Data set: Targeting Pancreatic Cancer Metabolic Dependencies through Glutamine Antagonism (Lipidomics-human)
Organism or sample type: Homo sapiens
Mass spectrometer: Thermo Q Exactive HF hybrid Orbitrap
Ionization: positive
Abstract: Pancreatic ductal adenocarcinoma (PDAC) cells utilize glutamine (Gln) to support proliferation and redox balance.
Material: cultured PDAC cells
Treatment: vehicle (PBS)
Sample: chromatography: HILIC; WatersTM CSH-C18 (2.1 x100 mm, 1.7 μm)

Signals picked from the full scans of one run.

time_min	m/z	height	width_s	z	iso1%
24.91	410.851	2.7e4	45	-	-
24.91	817.719	2.5e4	13	-	-
24.91	77.777	2.3e4	15	-	-
24.91	570.807	2.1e4	31	-	-
24.91	804.756	2.0e4	14	-	-
24.93	234.982	1.5e5	15	-	-
24.93	614.809	9.3e4	15	-	-
24.93	77.748	8.8e4	10	-	-
24.93	168.985	8.2e4	18	-	-
24.93	77.782	6.9e4	6	-	-
24.93	169.949	5.7e4	21	-	-
24.93	352.875	4.2e4	23	-	-
24.93	822.792	3.6e4	18	-	-
24.93	121.973	3.2e4	28	-	-
24.93	111.039	3.1e4	42	-	-
24.93	811.802	2.8e4	16	-	-
24.93	203.275	2.7e4	37	-	-
24.93	162.953	2.2e4	26	-	-
24.93	530.815	2.2e4	25	-	-
24.93	121.466	1.9e4	12	-	-
24.95	128.606	6.8e4	26	-	-
24.95	128.938	6.1e4	21	-	-
24.95	129.302	6.1e4	23	-	-
24.95	77.770	6.0e4	7	-	-
24.95	129.007	5.4e4	10	-	-
24.95	398.872	4.9e4	23	-	-
24.95	164.921	4.1e4	32	-	-
24.95	213.036	3.6e4	21	-	-
24.95	378.878	3.0e4	17	-	-
24.95	74.108	2.9e4	29	-	-
24.95	425.867	2.7e4	14	-	-
24.95	173.078	2.7e4	32	-	-
24.95	731.751	2.7e4	22	-	-
24.95	352.899	2.5e4	20	-	-
24.95	77.775	2.4e4	20	-	-
24.95	121.433	2.4e4	23	-	-
24.95	127.123	2.2e4	43	-	-
24.95	320.904	1.9e4	17	-	-
24.97	121.475	1.2e5	5	-	-
24.97	121.519	1.1e5	6	-	-
24.97	77.747	7.0e4	6	-	-
24.97	121.496	6.3e4	5	-	-
24.97	77.769	5.6e4	12	-	-
24.97	601.846	3.6e4	25	-	-
24.97	206.914	3.3e4	21	-	-
24.97	261.120	3.3e4	33	-	-
24.97	226.904	2.9e4	23	-	-
24.97	362.022	2.6e4	33	-	-
24.97	125.082	2.5e4	12	-	-
24.97	227.937	2.4e4	25	-	-
24.97	826.737	2.3e4	6	-	-
24.97	130.086	2.0e4	18	-	-
24.99	121.520	1.1e5	11	-	-
24.99	296.051	7.6e4	34	-	-
24.99	217.104	4.4e4	36	-	-
24.99	294.905	2.9e4	20	-	-
24.99	226.888	2.8e4	27	-	-
24.99	569.797	2.1e4	15	-	-
25.01	261.130	3.3e4	39	-	-
25.01	77.765	2.5e4	25	-	-
25.01	166.922	2.2e4	11	-	-
25.03	121.521	8.3e4	7	-	-
25.03	121.499	6.3e4	19	-	-
25.03	70.066	2.1e4	11	-	-
25.03	121.510	1.9e4	9	-	-
25.05	203.956	1.7e5	41	-	-
25.05	121.477	8.5e4	7	-	-
25.05	572.806	2.5e4	11	-	-
25.05	228.232	2.1e4	18	-	-
25.07	130.966	4.0e4	38	-	-
25.07	121.544	2.6e4	13	-	-
25.09	185.127	3.4e4	61	-	-
25.09	180.939	2.5e4	10	-	-
25.09	177.976	2.1e4	33	-	-
25.13	121.456	2.3e4	17	-	-
25.18	128.928	1.0e5	9	-	-
25.20	122.006	1.5e5	65	-	-
25.22	228.007	2.4e4	24	-	-
25.27	212.150	2.2e4	27	-	-
25.36	434.811	2.0e4	20	-	-
25.38	236.897	5.9e4	18	-	-
25.38	302.868	4.0e4	17	-	-
25.38	260.912	3.2e4	15	-	-
25.38	368.840	2.5e4	17	-	-
25.41	220.920	2.6e4	18	-	-
25.43	212.039	2.6e4	21	-	-
25.43	97.974	2.4e4	24	-	-
25.43	203.171	2.1e4	25	-	-
25.43	195.975	2.1e4	19	-	-
25.43	143.011	2.0e4	45	-	-
25.43	390.831	2.0e4	18	-	-
25.45	250.892	4.2e4	17	-	-
25.47	170.925	3.1e4	21	-	-
25.47	77.771	2.0e4	14	-	-
25.50	130.933	7.1e4	21	-	-
25.50	284.867	6.1e4	14	-	-
25.50	146.926	3.7e4	20	-	-
25.50	324.859	2.9e4	14	-	-
25.50	318.843	2.3e4	14	-	-
25.52	218.895	1.7e5	14	-	-
25.52	202.918	3.1e4	15	-	-
25.52	184.920	3.0e4	18	-	-
25.52	98.010	2.2e4	30	-	-
25.52	306.858	1.9e4	13	-	-
25.54	252.871	3.4e4	13	-	-
25.54	74.109	2.2e4	25	-	-
25.57	266.865	3.6e4	14	-	-
25.59	178.903	1.3e5	24	-	-
25.59	300.841	4.7e4	16	-	-
25.59	200.894	3.2e4	20	-	-
25.59	77.748	2.1e4	13	-	-
25.59	334.816	2.0e4	14	-	-
25.64	234.869	1.4e5	48	-	-
25.64	322.831	2.4e4	14	-	-
25.69	218.892	4.0e4	44	-	-
25.69	121.475	2.7e4	13	-	-
25.69	77.770	2.2e4	19	-	-
25.71	316.815	6.8e4	39	-	-
25.71	282.839	6.4e4	20	-	-
25.71	338.805	3.2e4	32	-	-
25.71	204.220	2.8e4	120	-	-
25.71	398.760	2.5e4	34	-	-
25.71	372.781	1.9e4	9	-	-
25.78	454.726	2.6e4	31	-	-
25.81	251.054	5.2e4	42	-	-
25.81	300.811	3.5e4	27	-	-
25.81	356.778	1.9e4	28	-	-
25.83	176.917	4.5e4	13	-	-
25.83	94.947	4.3e4	13	-	-
25.83	137.980	3.8e4	31	-	-
25.83	168.898	3.0e4	29	-	-
25.83	376.787	2.0e4	23	-	-
25.88	298.813	1.4e5	27	-	-
25.88	180.872	4.7e4	18	-	-
25.88	252.841	3.8e4	31	-	-
25.88	152.920	3.6e4	28	-	-
25.88	252.049	3.2e4	21	-	-
25.88	121.476	2.7e4	21	-	-
25.88	121.520	2.7e4	24	-	-
25.88	172.919	2.5e4	25	-	-
25.88	218.866	1.9e4	25	-	-
25.90	314.787	1.6e5	17	-	-
25.90	198.923	1.4e5	29	-	-
25.90	153.958	8.4e4	34	-	-
25.90	216.868	8.1e4	28	-	-
25.90	232.842	7.0e4	18	-	-
25.90	138.920	5.2e4	24	-	-
25.90	234.866	5.1e4	22	1	17
25.90	370.753	5.0e4	17	-	-
25.90	354.779	5.0e4	25	-	-
25.90	316.785	4.4e4	21	-	-
25.90	276.831	3.8e4	15	-	-
25.90	334.786	2.7e4	24	-	-
25.90	234.840	2.0e4	15	-	-
25.90	388.755	1.9e4	24	-	-
25.92	196.875	4.5e4	28	-	-
25.92	121.476	2.7e4	26	-	-
25.92	232.040	2.6e4	34	-	-
25.92	121.498	2.0e4	17	-	-
25.95	176.834	3.4e4	8	-	-
25.95	94.914	3.1e4	10	-	-
25.95	414.734	2.7e4	24	-	-
25.95	470.700	2.3e4	22	-	-
25.95	77.747	2.1e4	20	-	-
25.97	332.788	8.1e4	28	-	-
25.97	176.918	3.5e4	12	-	-
25.97	94.947	3.1e4	12	-	-
25.97	436.725	2.2e4	24	-	-
25.99	252.048	3.2e4	11	-	-
26.04	212.151	2.5e4	56	-	-
26.04	121.499	2.0e4	14	-	-
26.04	77.748	1.9e4	10	-	-
26.06	375.214	2.9e4	48	-	-
26.06	203.275	2.2e4	70	-	-
26.11	121.477	2.5e4	19	-	-
26.11	77.770	2.2e4	12	-	-
26.13	268.845	3.1e4	30	-	-
26.13	203.171	2.2e4	26	-	-
26.15	121.521	2.7e4	21	-	-
26.15	143.011	2.1e4	7	-	-
26.18	334.816	2.4e4	19	-	-
26.18	266.865	2.0e4	15	-	-
26.22	300.841	2.9e4	22	-	-
26.22	77.748	2.0e4	12	-	-
26.24	202.918	2.2e4	21	-	-
26.24	77.771	2.2e4	17	-	-
26.27	218.896	1.0e5	24	-	-
26.27	318.842	2.3e4	25	-	-
26.27	143.011	2.1e4	7	-	-
26.27	212.041	2.0e4	14	-	-
26.29	252.871	5.0e4	24	-	-
26.29	98.009	2.9e4	47	-	-
26.29	284.867	2.5e4	25	-	-
26.31	77.747	1.9e4	8	-	-
26.34	236.893	2.4e4	21	-	-
26.36	276.886	1.9e4	22	-	-
26.48	143.011	2.5e4	15	-	-
26.48	77.748	2.1e4	17	-	-
26.55	77.748	2.1e4	14	-	-
26.57	77.770	2.4e4	13	-	-
26.59	121.520	2.6e4	17	-	-
26.59	121.498	1.9e4	14	-	-
26.62	186.944	2.9e4	119	-	-
26.68	121.477	2.4e4	31	-	-
26.71	212.041	2.8e4	8	-	-
26.71	74.086	2.0e4	8	-	-
26.71	121.499	1.9e4	39	-	-
26.75	77.771	2.3e4	11	-	-
26.78	121.476	2.6e4	25	-	-
26.80	179.035	1.9e4	143	-	-
26.85	77.770	2.2e4	26	-	-
26.87	74.086	2.2e4	40	-	-
26.94	77.748	2.1e4	21	-	-
26.96	121.520	2.6e4	10	-	-
26.98	143.011	2.7e4	32	-	-
27.10	77.769	1.9e4	15	-	-
27.17	212.150	3.3e4	68	-	-
27.22	121.497	2.0e4	14	-	-
27.22	77.748	2.0e4	19	-	-
27.24	121.476	2.4e4	11	-	-
27.24	121.519	2.3e4	17	-	-
27.31	121.520	2.6e4	6	-	-
27.31	121.476	2.5e4	11	-	-
27.31	77.748	2.2e4	17	-	-
27.38	217.107	2.0e4	47	-	-
27.40	212.041	3.0e4	33	-	-
27.40	97.975	2.7e4	33	-	-
27.40	74.086	2.0e4	64	-	-
27.42	143.011	2.3e4	25	-	-
27.45	77.771	2.1e4	7	-	-
27.54	121.523	2.4e4	12	-	-
27.54	77.772	2.1e4	10	-	-
27.56	212.151	3.3e4	42	-	-
27.56	121.522	2.4e4	12	-	-
27.56	123.065	1.9e4	40	-	-
27.61	121.477	2.2e4	24	-	-
27.63	77.748	2.2e4	11	-	-
27.68	121.500	2.0e4	27	-	-
27.70	77.749	2.1e4	11	-	-
27.72	98.010	3.0e4	42	-	-
27.79	121.522	2.3e4	14	-	-
27.82	77.771	2.2e4	13	-	-
27.86	121.475	2.5e4	4	-	-
27.86	77.770	2.2e4	6	-	-
27.89	121.477	2.3e4	9	-	-
28.00	77.771	2.0e4	10	-	-
28.03	77.771	2.0e4	21	-	-
28.05	77.749	2.2e4	14	-	-
28.05	138.989	1.9e4	96	-	-
28.10	77.748	2.1e4	22	-	-
28.17	121.522	2.6e4	29	-	-
28.17	121.478	2.5e4	22	-	-
28.21	74.109	2.2e4	60	-	-
28.24	121.520	2.6e4	8	-	-
28.24	121.476	2.6e4	6	-	-
28.24	121.499	1.9e4	15	-	-
28.35	121.522	2.5e4	6	-	-
28.37	77.771	2.2e4	21	-	-
28.42	77.749	2.0e4	26	-	-
28.44	121.478	2.5e4	14	-	-
28.47	77.771	2.1e4	8	-	-
28.53	77.771	1.9e4	18	-	-
28.67	77.749	2.1e4	19	-	-
28.72	212.041	3.1e4	35	-	-
28.72	74.109	2.5e4	18	-	-
28.72	74.086	2.2e4	39	-	-
28.74	77.771	2.1e4	22	-	-
28.79	121.522	2.5e4	25	-	-
28.79	121.500	1.9e4	31	-	-
28.93	121.478	2.5e4	10	-	-
28.93	132.966	1.9e4	47	-	-
28.95	77.771	2.1e4	20	-	-
28.95	77.749	2.1e4	22	-	-
29.00	121.522	2.7e4	32	-	-
29.04	77.748	2.1e4	20	-	-
29.07	121.478	2.5e4	20	-	-
29.18	77.749	1.9e4	7	-	-
29.30	121.523	2.5e4	21	-	-
29.32	157.029	4.0e4	215	-	-
29.35	121.479	2.5e4	6	-	-
29.35	77.771	2.2e4	26	-	-
29.41	121.524	2.5e4	22	-	-
29.41	121.502	1.9e4	15	-	-
29.44	77.749	2.1e4	28	-	-
29.46	121.479	2.6e4	26	-	-
29.62	98.010	2.9e4	33	-	-
29.65	121.522	2.7e4	8	-	-
29.67	77.772	2.2e4	12	-	-
